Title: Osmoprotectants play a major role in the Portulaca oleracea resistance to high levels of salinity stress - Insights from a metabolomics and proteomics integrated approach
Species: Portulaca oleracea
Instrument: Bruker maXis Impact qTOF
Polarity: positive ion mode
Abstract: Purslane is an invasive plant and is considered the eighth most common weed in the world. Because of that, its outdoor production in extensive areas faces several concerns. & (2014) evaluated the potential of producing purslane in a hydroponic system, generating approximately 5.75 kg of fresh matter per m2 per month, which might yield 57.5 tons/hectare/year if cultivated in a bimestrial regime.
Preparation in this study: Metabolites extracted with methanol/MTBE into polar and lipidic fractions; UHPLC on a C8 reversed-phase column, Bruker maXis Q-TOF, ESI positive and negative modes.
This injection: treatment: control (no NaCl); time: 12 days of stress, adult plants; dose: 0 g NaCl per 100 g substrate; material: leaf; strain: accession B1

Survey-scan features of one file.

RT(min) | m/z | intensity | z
15.09 | 447.2 | 1.6e3 | -
15.09 | 361.3 | 1.8e3 | -
15.09 | 446.7 | 1.5e3 | -
15.10 | 162.0 | 1.9e3 | -
15.10 | 226.2 | 1.4e3 | -
15.10 | 477.8 | 1.1e3 | -
15.12 | 494.6 | 1.3e3 | -
15.13 | 368.4 | 2.3e3 | -
15.15 | 569.4 | 1.3e3 | -
15.17 | 317.3 | 1.7e3 | -
15.17 | 339.3 | 1.7e3 | -
15.18 | 477.8 | 1.8e3 | -
15.18 | 201.0 | 1.6e3 | -
15.20 | 340.3 | 1.8e3 | -
15.20 | 256.3 | 1.5e3 | -
15.21 | 283.3 | 2.2e3 | -
15.23 | 228.2 | 2.2e3 | -
15.23 | 265.3 | 1.8e3 | -
15.23 | 551.6 | 1.6e3 | -
15.24 | 283.3 | 2.3e3 | -
15.27 | 226.2 | 1.9e3 | -
15.27 | 766.5 | 2.2e3 | -
15.27 | 195.1 | 1.3e3 | -
15.28 | 201.0 | 1.4e3 | -
15.28 | 355.3 | 1.3e3 | -
15.28 | 353.3 | 1.3e3 | -
15.28 | 116.0 | 1.3e3 | -
15.29 | 162.0 | 1.3e3 | -
15.30 | 727.5 | 2.3e3 | -
15.30 | 699.4 | 1.7e3 | -
15.30 | 369.1 | 1.5e3 | -
15.32 | 371.2 | 1.6e3 | -
15.32 | 477.8 | 1.5e3 | -
15.32 | 296.2 | 1.5e3 | -
15.32 | 328.3 | 1.3e3 | -
15.32 | 279.1 | 1.3e3 | -
15.32 | 150.1 | 1.2e3 | -
15.33 | 349.3 | 2.9e3 | -
15.34 | 257.2 | 2.5e3 | -
15.34 | 219.1 | 2.9e3 | -
15.34 | 556.4 | 1.7e3 | -
15.35 | 655.4 | 1.9e3 | -
15.35 | 250.2 | 1.4e3 | -
15.35 | 611.4 | 2.7e3 | -
15.35 | 468.4 | 1.8e3 | -
15.35 | 415.3 | 1.7e3 | -
15.35 | 592.4 | 1.5e3 | -
15.35 | 293.2 | 1.5e3 | -
15.36 | 512.4 | 1.9e3 | -
15.36 | 113.1 | 1.5e3 | -
15.36 | 297.2 | 1.4e3 | -
15.36 | 730.5 | 2.1e3 | -
15.36 | 331.1 | 1.8e3 | -
15.36 | 600.5 | 1.3e3 | -
15.36 | 573.4 | 1.2e3 | -
15.37 | 363.3 | 2.1e3 | -
15.37 | 494.6 | 2.0e3 | -
15.38 | 567.3 | 2.3e3 | -
15.38 | 319.3 | 1.7e3 | -
15.38 | 512.4 | 1.9e3 | -
15.38 | 132.0 | 1.6e3 | -
15.39 | 341.3 | 2.2e3 | -
15.39 | 268.1 | 1.8e3 | -
15.39 | 479.3 | 1.8e3 | -
15.40 | 485.3 | 2.1e3 | -
15.40 | 429.3 | 1.6e3 | -
15.40 | 529.4 | 1.5e3 | -
15.40 | 353.3 | 1.8e3 | -
15.40 | 523.3 | 1.7e3 | -
15.41 | 370.3 | 2.3e3 | -
15.41 | 228.2 | 2.0e3 | -
15.41 | 271.2 | 1.5e3 | -
15.41 | 331.2 | 3.0e3 | -
15.41 | 414.3 | 2.9e3 | -
15.41 | 523.6 | 2.1e3 | -
15.41 | 107.0 | 1.7e3 | -
15.41 | 250.2 | 1.4e3 | -
15.42 | 385.3 | 2.1e3 | -
15.43 | 391.2 | 1.9e3 | -
15.44 | 228.2 | 2.7e3 | -
15.44 | 614.5 | 1.1e3 | -
15.44 | 226.2 | 1.9e3 | -
15.44 | 429.3 | 1.4e3 | -
15.45 | 403.2 | 1.5e3 | -
15.45 | 537.9 | 1.2e3 | -
15.45 | 585.4 | 2.0e3 | -
15.45 | 100.1 | 2.0e3 | -
15.46 | 327.2 | 1.2e3 | -
15.46 | 435.3 | 1.7e3 | -
15.46 | 349.2 | 1.4e3 | -
15.48 | 255.3 | 2.3e3 | -
15.48 | 551.6 | 1.9e3 | -
15.49 | 228.2 | 1.3e3 | -
15.50 | 638.4 | 1.9e3 | -
15.50 | 573.9 | 1.5e3 | -
15.50 | 569.4 | 2.6e3 | -
15.52 | 393.3 | 1.9e3 | -
15.52 | 512.4 | 1.2e3 | -
15.53 | 162.0 | 1.3e3 | -
15.53 | 132.0 | 2.1e3 | -
15.53 | 515.9 | 1.7e3 | -
15.55 | 549.4 | 1.9e3 | -
15.55 | 493.9 | 1.5e3 | -
15.56 | 158.2 | 2.9e3 | -
15.56 | 323.1 | 2.4e3 | -
15.56 | 226.2 | 1.2e3 | -
15.57 | 150.1 | 1.3e3 | -
15.58 | 494.5 | 1.6e3 | -
15.58 | 477.8 | 1.5e3 | -
15.58 | 636.0 | 2.1e3 | -
15.58 | 551.9 | 1.9e3 | -
15.58 | 242.2 | 1.4e3 | -
15.59 | 725.5 | 1.2e3 | -
15.60 | 243.2 | 1.5e3 | -
15.61 | 637.9 | 2.4e3 | -
15.63 | 345.1 | 2.5e3 | -
15.63 | 600.5 | 2.0e3 | -
15.63 | 635.5 | 2.9e3 | -
15.63 | 307.2 | 1.9e3 | -
15.63 | 144.0 | 1.7e3 | -
15.64 | 780.6 | 1.4e3 | -
15.64 | 527.9 | 1.1e3 | -
15.64 | 532.4 | 1.4e3 | -
15.64 | 238.1 | 1.1e3 | -
15.65 | 239.1 | 1.7e3 | -
15.65 | 473.3 | 1.7e3 | -
15.66 | 788.5 | 1.7e3 | -
15.66 | 243.9 | 1.5e3 | -
15.66 | 385.2 | 2.9e3 | -
15.66 | 635.5 | 2.7e3 | -
15.66 | 529.9 | 2.3e3 | -
15.68 | 738.4 | 1.5e3 | -
15.68 | 283.2 | 1.6e3 | -
15.68 | 327.2 | 1.5e3 | -
15.69 | 694.4 | 2.5e3 | 1
15.69 | 527.4 | 2.1e3 | -
15.69 | 421.3 | 1.4e3 | -
15.69 | 263.2 | 2.3e3 | -
15.69 | 393.3 | 2.0e3 | -
15.69 | 530.4 | 1.8e3 | -
15.69 | 245.1 | 1.4e3 | -
15.70 | 98.5 | 1.8e3 | -
15.70 | 141.1 | 1.5e3 | -
15.70 | 477.8 | 1.2e3 | -
15.70 | 649.5 | 1.1e3 | -
15.70 | 635.5 | 2.6e3 | -
15.70 | 109.5 | 2.3e3 | -
15.70 | 344.3 | 1.7e3 | -
15.70 | 100.5 | 1.6e3 | -
15.71 | 655.3 | 2.1e3 | -
15.71 | 150.1 | 1.5e3 | -
15.71 | 383.3 | 1.4e3 | -
15.71 | 323.1 | 1.1e3 | -
15.72 | 508.4 | 2.0e3 | -
15.72 | 485.9 | 1.3e3 | -
15.72 | 84.1 | 1.2e3 | -
15.73 | 644.5 | 2.4e3 | -
15.73 | 349.2 | 1.7e3 | -
15.73 | 421.3 | 1.7e3 | -
15.73 | 162.0 | 1.4e3 | -
15.74 | 527.4 | 2.3e3 | -
15.74 | 507.9 | 2.9e3 | -
15.74 | 611.3 | 2.8e3 | -
15.74 | 547.4 | 2.6e3 | -
15.74 | 577.4 | 1.9e3 | -
15.74 | 605.4 | 1.8e3 | -
15.74 | 568.3 | 1.8e3 | -
15.74 | 488.4 | 1.6e3 | -
15.74 | 628.2 | 1.4e3 | -
15.75 | 635.5 | 2.1e3 | -
15.75 | 371.1 | 1.8e3 | -
15.75 | 634.5 | 1.2e3 | -
15.75 | 283.2 | 1.5e3 | -
15.75 | 752.0 | 1.3e3 | -
15.75 | 707.5 | 1.2e3 | -
15.76 | 590.4 | 1.5e3 | -
15.76 | 664.5 | 1.5e3 | -
15.76 | 518.3 | 2.7e3 | -
15.76 | 243.9 | 1.3e3 | -
15.77 | 486.4 | 1.7e3 | -
15.78 | 561.4 | 2.7e3 | -
15.78 | 485.9 | 2.0e3 | -
15.78 | 393.3 | 2.0e3 | -
15.78 | 488.4 | 1.7e3 | -
15.78 | 510.3 | 1.2e3 | -
15.78 | 469.4 | 1.7e3 | -
15.78 | 98.5 | 1.3e3 | -
15.79 | 533.3 | 1.6e3 | -
15.79 | 576.4 | 1.6e3 | -
15.79 | 435.2 | 1.7e3 | -
15.80 | 284.3 | 3.0e3 | -
15.80 | 532.4 | 1.2e3 | -
15.80 | 451.4 | 2.5e3 | -
15.81 | 489.3 | 2.1e3 | -
15.81 | 636.0 | 1.4e3 | -
15.81 | 160.0 | 1.4e3 | -
15.81 | 150.1 | 2.1e3 | -
15.81 | 107.1 | 1.9e3 | -
15.83 | 336.3 | 1.5e3 | -
15.83 | 447.3 | 1.4e3 | -
